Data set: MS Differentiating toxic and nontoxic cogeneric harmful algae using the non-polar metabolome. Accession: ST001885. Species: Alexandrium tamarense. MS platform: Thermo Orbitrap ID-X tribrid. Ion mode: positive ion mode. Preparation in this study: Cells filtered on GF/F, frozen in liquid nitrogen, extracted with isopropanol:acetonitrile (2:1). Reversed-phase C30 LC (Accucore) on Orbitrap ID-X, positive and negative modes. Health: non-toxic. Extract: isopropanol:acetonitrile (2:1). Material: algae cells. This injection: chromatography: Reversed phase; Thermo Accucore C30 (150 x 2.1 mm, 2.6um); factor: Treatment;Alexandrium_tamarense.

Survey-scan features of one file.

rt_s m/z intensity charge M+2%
467 986.817 6.9e5 1 -
467 742.674 6.5e5 1 -
467 1924.462 6.4e5 1 103
467 950.729 4.5e5 - -
467 247.167 3.4e5 - -
467 1134.870 3.4e6 1 -
467 1435.158 8.5e5 1 75
467 1000.832 5.2e5 1 -
467 1746.457 3.6e5 - -
468 1472.093 2.6e6 1 55
468 1623.038 2.0e6 1 83
468 1439.444 9.5e5 1 80
468 1749.403 8.2e5 1 -
468 1693.423 6.1e5 1 84
468 1204.948 5.3e5 1 -
468 1748.400 4.6e5 - -
468 1644.416 3.6e5 - -
468 1421.038 3.5e5 - -
468 1601.440 1.5e6 1 42
468 1597.022 9.7e5 1 80
468 1599.440 7.3e5 1 -
468 1139.825 7.1e5 1 -
468 1645.507 6.6e5 1 -
468 1643.507 5.9e5 - -
468 1616.454 3.5e5 - -
468 771.648 3.4e5 - -
469 820.739 2.0e6 1 27
469 372.319 4.1e5 - -
469 472.436 3.5e5 - -
469 492.405 2.5e6 1 -
469 847.679 1.3e6 1 -
469 537.441 6.1e5 - -
470 1025.757 1.1e6 1 -
470 1046.817 1.0e6 1 -
470 1138.892 8.0e5 - -
470 1557.135 7.1e5 1 54
470 1090.880 7.0e5 1 28
470 1837.243 4.8e5 1 -
470 1104.895 4.2e5 1 -
471 1148.864 3.1e6 1 40
471 1586.161 1.8e6 1 59
471 856.739 1.2e6 1 13
471 1487.200 1.2e6 1 43
471 904.776 1.1e6 1 15
471 999.817 6.6e5 - -
471 413.266 6.4e5 - -
471 932.770 6.2e5 1 -
471 1461.184 5.4e5 1 57
471 998.818 5.1e5 - -
471 866.781 4.8e5 1 -
471 949.805 4.8e5 - -
472 975.741 1.8e6 1 25
472 990.849 1.4e6 - -
472 925.726 1.4e6 1 25
472 1160.885 1.2e6 1 -
472 1141.840 4.7e5 1 -
472 1642.247 4.5e5 1 66
472 849.694 3.1e6 1 17
472 906.755 2.5e6 1 15
472 1072.833 1.7e6 1 32
472 1040.864 1.6e6 1 35
472 1054.880 1.2e6 1 -
472 754.729 4.2e5 - -
472 950.796 3.4e5 - -
473 1137.889 1.6e6 - -
473 1650.384 1.0e6 - -
473 684.650 5.1e5 - -
473 900.744 4.6e5 - -
473 1776.431 3.3e5 - -
473 1624.368 1.7e6 - -
473 873.774 1.4e6 - -
473 1652.390 6.5e5 - -
473 839.653 5.6e5 1 -
473 1661.088 5.2e5 - -
473 891.666 5.1e5 - -
474 847.749 2.3e6 1 -
474 1703.410 6.3e5 - -
474 874.786 2.3e6 1 -
474 859.750 1.2e6 1 -
474 901.805 6.9e5 - -
474 801.697 5.4e5 - -
474 1822.494 4.7e5 - -
474 936.801 3.9e5 - -
474 1087.873 3.7e5 - -
475 923.789 2.1e6 1 -
475 1136.884 2.1e6 - -
475 1674.384 1.8e6 1 96
475 1625.372 1.7e6 1 -
475 1700.399 1.5e6 1 79
475 1751.418 1.4e6 1 -
475 898.767 1.3e6 - -
475 950.817 1.2e6 1 -
475 909.765 8.5e5 - -
475 926.781 8.5e5 1 -
475 573.488 8.4e5 - -
475 1643.413 8.3e5 1 -
475 549.488 6.9e5 - -
475 1113.889 6.8e5 - -
475 889.668 5.6e5 - -
475 912.802 1.9e6 1 -
475 523.472 1.7e6 1 -
475 173.448 1.6e6 - -
475 1724.399 1.5e6 1 -
475 860.771 9.5e5 1 -
475 1693.429 8.2e5 1 -
475 1750.415 7.2e5 - -
475 545.457 6.4e5 - -
475 1487.112 5.7e5 - -
475 754.692 5.5e5 - -
475 783.683 5.4e5 - -
475 448.327 4.2e5 - -
475 915.684 4.1e5 - -
476 1512.462 1.2e6 1 92
476 1501.216 1.0e6 1 77
476 910.786 7.8e5 1 -
476 830.724 6.3e5 - -
476 361.222 4.0e5 - -
476 1784.075 3.3e5 - -
477 1771.475 1.8e6 1 -
477 536.438 1.7e6 - -
477 926.817 1.6e6 - -
477 173.449 1.2e6 - -
477 1112.885 8.1e5 - -
477 1655.441 3.9e5 - -
477 876.705 3.6e5 - -
477 1600.177 1.8e6 1 61
477 954.791 1.5e6 1 -
477 1726.411 1.4e6 1 50
477 537.445 1.2e6 - -
477 1674.456 9.2e5 1 94
477 1797.491 8.3e5 1 77
477 1475.200 5.7e5 - -
478 766.650 2.0e6 1 -
478 1174.880 7.9e5 1 -
478 900.799 7.8e5 - -
478 1719.525 5.0e5 - -
478 756.690 3.8e5 - -
478 1776.431 6.7e5 1 -
478 931.795 3.4e5 - -
479 1773.487 3.0e6 1 61
479 1823.507 2.5e6 1 84
479 898.786 2.0e6 - -
479 1016.864 1.6e6 1 28
479 1030.880 1.2e6 1 26
479 806.724 7.5e5 1 -
479 1802.447 4.5e5 - -
479 1849.522 4.3e5 1 101
479 575.503 3.7e5 - -
479 976.833 1.6e6 1 -
479 1828.462 8.2e5 1 -
479 952.745 7.6e5 1 -
479 962.817 7.2e5 1 -
479 993.713 6.5e5 1 -
479 874.767 6.2e5 - -
479 1850.255 5.8e5 1 81
479 974.818 4.7e5 1 -
480 941.699 1.1e6 1 -
480 750.559 4.2e5 - -
480 1168.860 4.1e5 - -
480 1041.867 3.3e5 - -
480 1176.887 3.3e5 - -
480 1162.901 1.8e6 1 -
480 1186.901 1.7e6 1 -
480 902.760 1.6e6 1 -
480 945.774 6.2e5 - -
480 1643.087 5.5e5 1 -
480 932.770 4.9e5 - -
480 975.741 4.8e5 1 -
480 1778.233 4.3e5 1 63
480 1054.880 4.1e5 1 -
481 1114.901 6.9e5 - -
481 1140.908 6.5e5 - -
481 1143.856 5.1e5 - -
481 413.266 5.0e5 - -
481 1191.856 3.7e5 1 -
481 1167.856 3.3e5 - -
482 479.392 1.6e6 - -
482 464.373 3.6e5 - -
482 899.790 1.6e6 1 22
482 1526.140 3.9e5 1 64
482 473.431 3.4e5 - -
483 492.405 2.2e6 - -
483 1138.901 1.7e6 1 -
483 873.774 1.3e6 - -
483 858.755 9.8e5 1 -
483 1702.415 7.4e5 1 55
483 901.725 7.3e5 - -
483 891.684 6.7e5 1 -
483 1164.916 6.6e5 1 -
483 856.739 6.5e5 - -
483 967.852 5.9e5 - -
483 865.669 5.5e5 1 -
483 1645.092 4.1e5 - -
483 1042.880 4.0e5 - -
483 1752.430 3.4e5 - -
483 977.755 3.4e5 1 -
483 1188.916 2.4e6 1 -
483 908.770 2.0e6 1 -
483 1022.817 1.5e6 1 31
483 1697.460 7.0e5 1 86
483 1500.124 5.9e5 1 -
483 1671.444 5.2e5 1 -
483 1193.872 4.7e5 1 47
483 1284.989 4.5e5 1 44
483 886.786 4.2e5 1 -
484 1205.851 1.1e6 1 38
484 907.795 1.1e6 1 -
484 899.710 1.0e6 1 -
484 1747.476 9.7e5 1 104
484 1270.973 6.5e5 1 38
484 1586.481 4.8e5 1 -
484 1676.399 4.3e5 1 71
484 1155.835 4.1e5 1 -
484 822.754 1.6e6 - -
484 906.791 1.2e6 - -
484 1026.885 4.5e5 1 -
485 1720.466 2.5e6 1 -
485 832.739 2.4e6 1 19
485 964.833 1.3e6 1 -
485 978.849 1.2e6 1 -
485 1621.429 7.7e5 1 -
485 1627.388 7.3e5 1 -
485 882.755 2.8e6 1 28
485 797.733 2.5e6 1 -
485 951.741 1.1e6 - -
485 850.786 6.8e5 1 -
485 1086.870 5.6e5 1 -
485 1031.883 5.4e5 1 -
485 1791.545 5.3e5 1 89
485 1001.757 3.7e5 1 -
486 822.755 3.2e6 1 9
486 1545.398 1.8e6 1 61
486 1571.414 1.6e6 1 61
486 1550.353 1.2e6 1 62
486 1576.369 1.1e6 1 53
486 495.441 6.1e5 - -
486 1519.382 5.9e5 1 -
486 1524.338 4.8e5 1 -
486 836.771 4.6e5 1 -
486 975.821 3.8e5 - -
486 549.488 4.9e5 1 -
487 1602.383 4.8e5 1 -
487 992.865 3.4e5 - -
488 1482.273 1.4e6 1 50
488 1456.257 1.4e6 1 44
488 928.776 5.6e5 - -
488 854.760 4.8e5 - -
488 944.770 4.7e5 1 -
488 1451.301 2.5e6 1 50
488 1477.317 2.4e6 1 52
488 1597.427 6.0e5 1 70
488 523.472 4.7e5 - -
489 1579.364 6.3e5 1 -
489 1003.773 5.8e5 - -
489 1062.870 5.0e5 1 -
489 1024.833 3.7e5 - -
489 726.643 2.0e6 1 97
489 742.674 1.8e6 1 22
489 741.654 1.8e6 1 -
489 1090.904 1.4e6 1 21
489 848.770 1.3e6 1 -
489 1623.444 9.0e5 1 73
489 1534.304 8.1e5 1 80
489 721.557 7.8e5 1 -
489 1068.895 6.1e5 1 -
489 1682.414 6.0e5 - -
489 876.802 5.9e5 1 -
489 1649.459 5.3e5 1 92
489 1700.478 4.8e5 - -
489 1082.911 4.6e5 1 -
489 547.472 4.0e5 - -
489 705.931 3.4e5 - -
490 1529.348 2.6e6 1 58
490 1132.927 9.4e5 1 32
490 1118.911 6.2e5 - -
490 714.643 5.7e5 1 -
490 413.308 5.1e5 - -
490 695.385 4.5e5 - -
490 575.503 3.5e5 - -
490 1074.848 2.5e6 1 30
490 173.448 1.3e6 - -
490 1732.430 7.2e5 1 -
491 849.774 9.8e5 - -
491 1392.183 3.9e5 - -
491 1119.915 6.4e5 - -
491 1660.499 5.8e5 1 -
492 826.698 2.0e6 1 -
492 707.589 1.8e6 1 -
492 1823.496 7.8e5 - -
492 1053.788 6.9e5 1 -
492 1095.860 6.3e5 - -
492 934.786 4.5e5 1 -
492 464.373 3.4e5 - -
493 1088.885 1.1e6 1 -
493 1555.362 8.0e5 1 72
493 1202.911 6.5e5 1 57
493 1584.099 5.0e5 1 68
493 448.327 3.9e5 - -
493 1214.932 7.6e5 1 -
493 1560.319 7.3e5 1 67
493 1868.562 4.8e5 1 -
493 413.266 4.2e5 - -
493 1865.563 4.0e5 1 -
494 1794.485 1.9e6 - -
494 1114.901 9.7e5 1 -
494 1605.380 5.7e5 1 58
494 1822.497 5.1e5 - -
494 1064.885 4.9e5 1 -
494 959.746 4.6e5 - -
494 877.726 3.2e6 1 21
494 904.776 2.6e6 1 22
494 1190.932 1.3e6 1 39
494 1824.495 7.0e5 1 -
494 1166.932 5.8e5 1 -
494 943.715 5.2e5 1 -
494 928.833 4.8e5 - -
494 1025.873 3.9e5 - -
495 900.802 1.7e6 1 -
495 972.802 1.2e6 1 -
495 1707.450 6.1e5 - -
495 1649.460 3.9e5 - -
495 1126.880 5.1e5 - -
495 1646.278 4.8e5 1 60
495 1240.948 4.8e5 - -
496 1701.491 3.1e6 1 70
496 853.717 1.2e6 1 -
496 1680.431 1.1e6 1 78
496 1581.371 5.4e5 - -
496 1832.492 4.7e5 1 -
496 1784.484 4.2e5 - -
496 1827.538 3.1e6 1 57
496 1730.447 2.4e6 1 70
496 1140.917 2.1e6 1 -
496 1756.462 1.6e6 1 84
496 173.449 1.4e6 - -
496 551.503 1.1e6 - -
496 1706.446 8.0e5 - -
496 1217.951 7.7e5 - -
496 910.786 7.5e5 1 -
496 856.775 7.0e5 1 -
496 939.820 7.0e5 - -
496 577.519 6.5e5 - -
496 867.684 5.7e5 - -
496 1699.475 5.2e5 - -
496 574.491 4.8e5 - -
496 1851.258 4.7e5 - -
496 919.698 3.8e5 - -
497 995.874 1.2e6 - -
497 173.448 1.2e6 - -
497 978.848 9.2e5 1 -
497 887.782 8.8e5 1 -
497 573.488 8.0e5 - -
497 888.802 6.8e5 1 -
497 874.786 3.0e6 1 -
497 902.817 1.8e6 1 -
497 926.808 1.1e6 - -
497 964.833 6.5e5 1 -
497 1116.916 6.0e5 - -
497 623.503 4.7e5 - -
497 782.724 3.9e5 - -
498 870.755 2.2e6 1 -
498 938.817 9.5e5 - -
498 937.796 7.4e5 - -
498 969.713 5.8e5 1 -
499 1780.462 1.8e6 1 84
499 1806.478 1.5e6 1 -
499 1735.518 8.0e5 1 105
499 1216.947 6.1e5 - -
500 1152.895 1.9e6 1 47
500 951.821 1.2e6 - -
500 1897.514 6.2e5 1 50
500 808.739 7.4e5 1 -
500 917.700 6.9e5 - -
500 908.807 6.8e5 - -
500 1051.852 5.1e5 - -
500 472.436 4.3e5 - -
500 1241.951 4.1e5 - -
501 1868.504 1.4e6 1 -
501 834.755 1.1e6 1 -
501 1940.581 3.9e5 1 102
501 1192.948 1.7e6 1 42
501 1032.896 1.2e6 1 23
501 1197.903 6.1e5 1 -
501 1045.899 4.7e5 1 -
501 1058.911 4.0e5 1 23
502 953.757 2.1e6 1 24
502 979.773 8.0e5 1 32
502 1044.896 4.5e5 - -
502 1018.880 1.3e6 1 35
502 998.817 9.5e5 1 -
503 413.266 1.4e6 1 4
503 1143.936 9.1e5 1 12
503 1147.887 5.1e5 1 31
503 1242.963 4.9e5 1 -
504 301.141 4.5e5 1 -
505 929.757 1.4e6 1 22
505 994.880 8.3e5 1 26
505 1008.896 7.5e5 1 35
505 1095.856 7.3e5 1 29
505 1070.911 4.8e5 1 25
